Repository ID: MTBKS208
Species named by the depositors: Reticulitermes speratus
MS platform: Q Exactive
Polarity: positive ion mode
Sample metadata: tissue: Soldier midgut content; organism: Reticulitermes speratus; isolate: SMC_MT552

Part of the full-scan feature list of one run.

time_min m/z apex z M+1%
57.75 238.0637 4.9e4 - -
57.75 304.3038 3.3e4 - -
57.75 532.8989 3.2e4 - -
57.75 762.2194 2.2e4 - -
57.75 233.1536 2.2e4 - -
57.79 412.1779 6.3e4 - -
57.79 298.0165 3.1e4 - -
57.79 558.1019 3.0e4 - -
57.79 367.9910 2.2e4 - -
57.82 304.2337 5.4e4 - -
57.82 332.2793 2.7e4 - -
57.86 481.8883 7.3e4 - -
57.86 687.8780 4.7e4 - -
57.93 516.0546 2.1e4 - -
57.97 371.1676 5.2e4 - -
58.05 294.0452 2.2e4 - -
58.08 364.9863 8.6e4 - -
58.08 541.9113 3.0e4 - -
58.08 485.0110 2.4e4 - -
58.12 304.3081 2.2e4 - -
58.17 579.8348 2.9e4 - -
58.17 396.0299 2.8e4 - -
58.17 527.9067 2.4e4 - -
58.17 223.0636 2.1e4 - -
58.21 552.8743 4.2e4 - -
58.21 446.0069 3.5e4 - -
58.21 521.0204 3.3e4 - -
58.21 457.2716 3.3e4 - -
58.24 499.0372 6.9e4 - -
58.24 521.7727 5.3e4 - -
58.24 595.8090 4.6e4 - -
58.24 242.0348 3.2e4 - -
58.24 388.3421 2.7e4 - -
58.24 595.8822 2.6e4 - -
58.28 342.2637 5.8e4 - -
58.28 528.8748 5.8e4 - -
58.28 554.7734 3.5e4 - -
58.28 257.0948 2.2e4 - -
58.32 263.0508 3.7e4 - -
58.32 445.4082 2.3e4 - -
58.35 514.8452 9.1e4 1 36
58.35 631.9631 8.5e4 - -
58.35 470.8119 6.0e4 - -
58.35 630.7707 5.8e4 - -
58.35 627.8202 4.8e4 - -
58.35 487.8721 4.3e4 - -
58.35 512.8481 3.9e4 - -
58.35 555.8534 2.6e4 - -
58.35 527.8936 2.1e4 - -
58.38 377.0184 1.2e5 - -
58.38 470.8455 1.1e5 - -
58.38 569.9070 1.1e5 1 31
58.38 511.8720 4.9e4 - -
58.38 687.8781 4.7e4 - -
58.38 690.8278 3.9e4 - -
58.38 587.9525 3.8e4 - -
58.38 644.8224 2.8e4 - -
58.38 417.9780 2.4e4 - -
58.38 387.9520 2.3e4 - -
58.38 584.8221 2.3e4 - -
58.38 479.8937 2.2e4 - -
58.41 251.1493 6.9e4 - -
58.41 382.0219 5.0e4 - -
58.41 465.8666 3.2e4 - -
58.41 542.9516 2.2e4 - -
58.41 421.3220 2.2e4 - -
58.45 368.9851 5.0e4 - -
58.45 253.0339 4.7e4 - -
58.45 421.0248 3.7e4 - -
58.45 304.2988 2.5e4 - -
58.45 299.2580 2.2e4 - -
58.50 292.1535 3.9e4 - -
58.50 309.8578 3.9e4 - -
58.50 358.9953 3.2e4 - -
58.53 304.1927 3.0e4 - -
58.53 471.0432 2.6e4 - -
58.53 361.9934 2.4e4 - -
58.53 663.4540 2.4e4 - -
58.53 386.9078 2.2e4 - -
58.53 295.9565 2.2e4 - -
58.62 468.8456 8.3e4 1 23
58.62 350.3265 3.4e4 - -
58.62 347.9934 3.4e4 - -
58.62 439.9883 2.2e4 - -
58.65 363.9674 8.5e4 - -
58.65 472.8410 5.7e4 - -
58.65 410.7873 2.4e4 - -
58.72 536.9943 4.0e4 - -
58.72 583.9583 3.0e4 - -
58.72 527.8595 2.7e4 - -
58.72 381.0185 2.5e4 - -
58.76 453.7842 6.9e4 - -
58.76 614.4839 6.4e4 - -
58.76 304.3075 3.0e4 - -
58.76 538.7488 2.4e4 - -
58.79 467.8345 5.6e4 - -
58.79 393.0299 5.6e4 - -
58.79 582.8320 2.6e4 - -
58.79 384.0172 2.5e4 - -
58.79 275.0145 2.5e4 - -
58.79 259.0706 2.4e4 - -
58.79 537.5357 2.3e4 - -
58.79 251.9984 2.3e4 - -
58.79 648.0102 2.1e4 - -
58.83 233.0835 2.1e4 - -
58.87 349.9979 2.5e4 - -
58.87 354.8971 2.3e4 - -
58.92 445.1200 5.5e4 - -
58.92 244.1907 5.3e4 - -
58.92 424.0249 4.1e4 - -
58.92 294.0453 2.5e4 - -
58.92 471.8469 2.3e4 - -
58.95 535.8247 6.9e4 - -
58.95 702.5365 5.4e4 - -
58.95 227.1639 2.3e4 - -
58.99 438.0770 5.4e4 - -
58.99 304.2337 4.5e4 - -
58.99 251.1852 3.4e4 - -
58.99 555.8722 3.0e4 - -
58.99 576.9066 2.9e4 - -
59.03 325.2920 3.8e4 - -
59.03 465.8667 3.0e4 - -
59.03 612.0980 2.9e4 - -
59.07 327.9042 4.1e4 - -
59.07 304.1766 3.4e4 - -
59.07 400.1198 3.3e4 - -
59.07 657.9247 3.1e4 - -
59.07 385.3508 2.3e4 - -
59.07 241.1798 2.2e4 - -
59.10 285.1540 8.8e4 - -
59.10 541.9465 8.1e4 - -
59.10 598.0461 5.1e4 - -
59.10 489.0096 2.8e4 - -
59.10 287.2380 2.2e4 - -
59.10 266.1230 2.2e4 - -
59.14 537.7468 1.3e5 - -
59.14 583.9935 5.1e4 1 32
59.14 355.1179 4.6e4 - -
59.14 243.0427 4.6e4 - -
59.14 512.8493 2.5e4 - -
59.14 516.0545 2.2e4 - -
59.14 553.0496 2.2e4 - -
59.18 395.0713 4.9e4 - -
59.18 373.1285 3.3e4 - -
59.18 335.9723 3.3e4 - -
59.18 680.4807 2.9e4 - -
59.22 359.9935 8.7e4 - -
59.22 498.0438 4.3e4 - -
59.22 461.9812 2.9e4 - -
59.22 234.0913 2.4e4 - -
59.22 542.1275 2.4e4 - -
59.22 431.9551 2.4e4 - -
59.22 440.9686 2.3e4 - -
59.26 285.2061 4.0e4 - -
59.26 311.9303 3.8e4 - -
59.26 537.5356 2.2e4 - -
59.29 282.2215 1.2e5 - -
59.29 408.0510 5.2e4 - -
59.29 598.8069 4.0e4 - -
59.29 535.7515 3.3e4 - -
59.29 379.9795 3.2e4 - -
59.29 509.8496 2.9e4 - -
59.29 436.3422 2.2e4 - -
59.33 511.8474 1.1e5 - -
59.33 581.8302 1.1e5 - -
59.33 590.9272 6.2e4 - -
59.33 427.8146 5.2e4 - -
59.33 320.2067 2.7e4 - -
59.33 410.8121 2.4e4 - -
59.33 353.9414 2.2e4 - -
59.36 513.0902 1.3e5 - -
59.36 530.9013 8.8e4 - -
59.36 627.8193 3.2e4 - -
59.36 336.1054 3.1e4 - -
59.36 359.9469 2.7e4 - -
59.36 527.4350 2.4e4 - -
59.36 589.8952 2.3e4 - -
59.36 511.0952 2.2e4 - -
59.41 304.2337 4.6e4 - -
59.41 321.2060 3.6e4 - -
59.41 403.0017 2.4e4 - -
59.44 270.0680 1.0e5 - -
59.44 551.7987 5.9e4 - -
59.44 435.0769 3.3e4 - -
59.44 494.7492 3.0e4 - -
59.44 406.9728 2.4e4 - -
59.44 412.0743 2.4e4 - -
